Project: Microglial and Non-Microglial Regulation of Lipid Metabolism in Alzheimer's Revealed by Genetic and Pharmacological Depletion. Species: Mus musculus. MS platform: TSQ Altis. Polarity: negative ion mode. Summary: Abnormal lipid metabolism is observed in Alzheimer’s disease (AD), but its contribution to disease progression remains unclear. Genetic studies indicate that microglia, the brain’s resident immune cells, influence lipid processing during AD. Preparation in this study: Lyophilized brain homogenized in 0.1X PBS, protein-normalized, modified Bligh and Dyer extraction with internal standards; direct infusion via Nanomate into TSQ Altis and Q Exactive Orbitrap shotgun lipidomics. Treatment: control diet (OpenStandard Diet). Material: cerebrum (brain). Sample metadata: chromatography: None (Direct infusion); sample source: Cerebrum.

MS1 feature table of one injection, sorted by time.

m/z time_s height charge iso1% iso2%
957.4 15 4.0e4 - - -
999.6 15 3.6e4 - - -
760.3 16 1.2e5 - - -
813.5 16 1.1e5 1 38 -
759.6 16 1.1e5 - - -
816.1 16 8.0e4 - - -
608.9 16 6.9e4 - - -
803.1 16 6.4e4 - - -
909.1 16 6.1e4 - - -
995.3 16 5.5e4 1 85 -
799.1 16 4.5e4 - - -
641.4 16 1.4e5 1 65 -
565.7 16 1.1e5 - - -
732.3 16 8.0e4 - - -
765.0 16 7.7e4 - - -
898.3 16 7.1e4 - - -
871.0 16 6.2e4 - - -
935.4 16 3.5e4 - - -
788.2 17 1.2e5 - - -
717.5 17 8.8e4 - - -
635.8 17 8.0e4 - - -
696.7 17 7.4e4 - - -
741.4 17 7.0e4 - - -
732.6 17 7.0e4 - - -
978.7 17 6.7e4 - - -
990.5 17 6.5e4 - - -
855.5 17 6.2e4 - - -
934.9 17 5.6e4 - - -
973.8 17 5.4e4 - - -
504.1 17 5.2e4 - - -
995.7 17 4.4e4 - - -
970.3 17 4.3e4 - - -
916.9 17 4.2e4 - - -
940.7 17 3.6e4 - - -
945.1 17 3.3e4 - - -
863.8 17 2.3e5 - - -
867.6 17 1.3e5 1 72 -
716.6 17 1.2e5 - - -
876.7 17 1.0e5 - - -
852.6 17 9.4e4 - - -
645.1 17 9.2e4 - - -
633.5 17 9.1e4 - - -
755.3 17 8.8e4 - - -
725.2 17 8.3e4 - - -
659.9 17 8.3e4 - - -
851.7 17 8.2e4 - - -
657.9 17 7.9e4 - - -
870.6 17 7.8e4 - - -
627.0 17 7.7e4 - - -
618.1 17 7.2e4 - - -
629.5 17 6.8e4 - - -
598.3 17 6.8e4 - - -
859.6 17 6.7e4 - - -
630.4 17 6.1e4 - - -
920.1 17 6.0e4 - - -
793.1 17 5.5e4 - - -
529.5 17 5.5e4 - - -
648.1 17 5.5e4 - - -
971.7 17 5.1e4 1 95 -
960.8 17 4.7e4 - - -
831.9 17 3.3e4 - - -
500.4 18 1.2e5 - - -
692.3 18 1.0e5 - - -
703.9 18 8.8e4 - - -
735.8 18 6.9e4 - - -
943.4 18 6.3e4 - - -
885.0 18 5.3e4 - - -
986.4 18 5.1e4 - - -
954.6 18 3.7e4 - - -
902.0 18 2.5e4 - - -
602.9 18 1.4e5 - - -
944.7 18 1.2e5 1 64 -
878.9 18 1.1e5 - - -
680.5 18 8.5e4 - - -
592.6 18 8.3e4 - - -
713.0 18 8.0e4 - - -
635.3 18 7.4e4 - - -
595.9 18 6.6e4 - - -
621.5 18 6.5e4 - - -
938.1 18 4.9e4 - - -
974.5 18 4.7e4 - - -
969.9 18 4.6e4 - - -
722.4 19 1.3e5 - - -
706.9 19 1.2e5 - - -
696.4 19 1.1e5 - - -
691.3 19 8.8e4 - - -
620.6 19 7.4e4 - - -
976.2 19 6.3e4 1 84 -
508.5 19 6.0e4 - - -
648.8 19 5.9e4 - - -
947.5 19 5.7e4 - - -
996.1 19 5.2e4 - - -
563.7 19 1.8e5 - - -
879.5 19 1.2e5 - - -
727.8 19 1.1e5 - - -
670.4 19 9.9e4 - - -
660.7 19 9.4e4 - - -
607.6 19 9.1e4 - - -
761.5 19 8.9e4 - - -
651.7 19 8.8e4 - - -
654.0 19 8.5e4 - - -
593.3 19 7.9e4 - - -
871.0 19 7.2e4 - - -
839.4 19 7.2e4 - - -
647.3 19 6.3e4 - - -
640.7 19 6.3e4 - - -
956.6 19 6.1e4 - - -
802.0 19 5.8e4 - - -
636.4 19 5.6e4 - - -
815.1 19 5.4e4 - - -
949.5 19 4.7e4 - - -
927.2 19 3.7e4 - - -
988.8 20 1.4e5 - - -
990.5 20 1.3e5 1 50 -
584.9 20 9.7e4 - - -
631.0 20 9.5e4 - - -
685.0 20 8.9e4 - - -
978.1 20 8.7e4 - - -
853.9 20 8.1e4 - - -
571.8 20 7.3e4 - - -
807.9 20 7.2e4 - - -
818.2 20 7.1e4 - - -
993.7 20 7.0e4 - - -
532.1 20 6.6e4 - - -
604.9 20 6.3e4 - - -
605.6 20 6.1e4 - - -
958.5 20 6.0e4 - - -
939.2 20 5.0e4 1 95 -
998.0 20 4.8e4 - - -
948.2 20 3.6e4 - - -
682.5 20 1.3e5 - - -
857.4 20 1.1e5 - - -
598.7 20 1.1e5 - - -
676.8 20 7.8e4 - - -
984.6 20 7.6e4 - - -
829.7 20 7.3e4 - - -
511.1 20 7.0e4 - - -
730.0 20 6.4e4 - - -
925.3 20 6.1e4 - - -
534.3 20 5.9e4 - - -
917.4 20 5.9e4 - - -
588.4 20 5.6e4 - - -
856.5 20 5.6e4 - - -
901.5 20 5.5e4 - - -
936.2 20 4.6e4 - - -
930.3 20 4.6e4 - - -
969.2 20 3.7e4 - - -
981.7 20 3.7e4 - - -
694.5 21 1.1e5 - - -
507.3 21 1.1e5 - - -
570.4 21 9.1e4 - - -
599.7 21 8.0e4 - - -
712.3 21 7.9e4 - - -
871.6 21 5.3e4 - - -
974.8 21 4.2e4 - - -
826.4 21 4.1e4 - - -
611.3 21 1.4e5 1 64 -
830.3 21 1.1e5 - - -
593.8 21 9.8e4 - - -
697.6 21 9.7e4 - - -
704.8 21 8.5e4 - - -
741.1 21 8.3e4 - - -
715.6 21 8.1e4 - - -
783.5 21 7.5e4 - - -
724.9 21 7.1e4 - - -
674.3 21 6.4e4 - - -
639.8 21 6.0e4 - - -
874.7 21 5.8e4 - - -
731.3 21 5.7e4 - - -
855.0 21 5.7e4 - - -
961.5 21 5.2e4 - - -
616.7 21 5.0e4 - - -
928.1 21 3.9e4 - - -
964.6 22 1.3e5 - - -
966.6 22 1.3e5 1 48 -
809.5 22 1.0e5 - - -
754.0 22 1.0e5 - - -
666.4 22 9.8e4 - - -
669.5 22 8.7e4 - - -
624.8 22 8.6e4 - - -
972.4 22 7.8e4 - - -
987.3 22 5.4e4 - - -
765.7 22 1.1e5 - - -
979.4 22 7.8e4 - - -
904.7 22 7.1e4 - - -
920.8 22 6.0e4 - - -
948.6 22 5.9e4 - - -
869.8 22 5.7e4 - - -
681.0 22 5.3e4 - - -
898.9 22 5.1e4 - - -
999.5 22 4.7e4 - - -
959.2 22 4.1e4 - - -
950.4 22 4.1e4 - - -
536.8 23 1.4e5 - - -
524.2 23 1.1e5 - - -
803.9 23 8.7e4 - - -
589.7 23 8.5e4 - - -
606.2 23 8.4e4 - - -
627.8 23 7.6e4 - - -
533.7 23 7.5e4 - - -
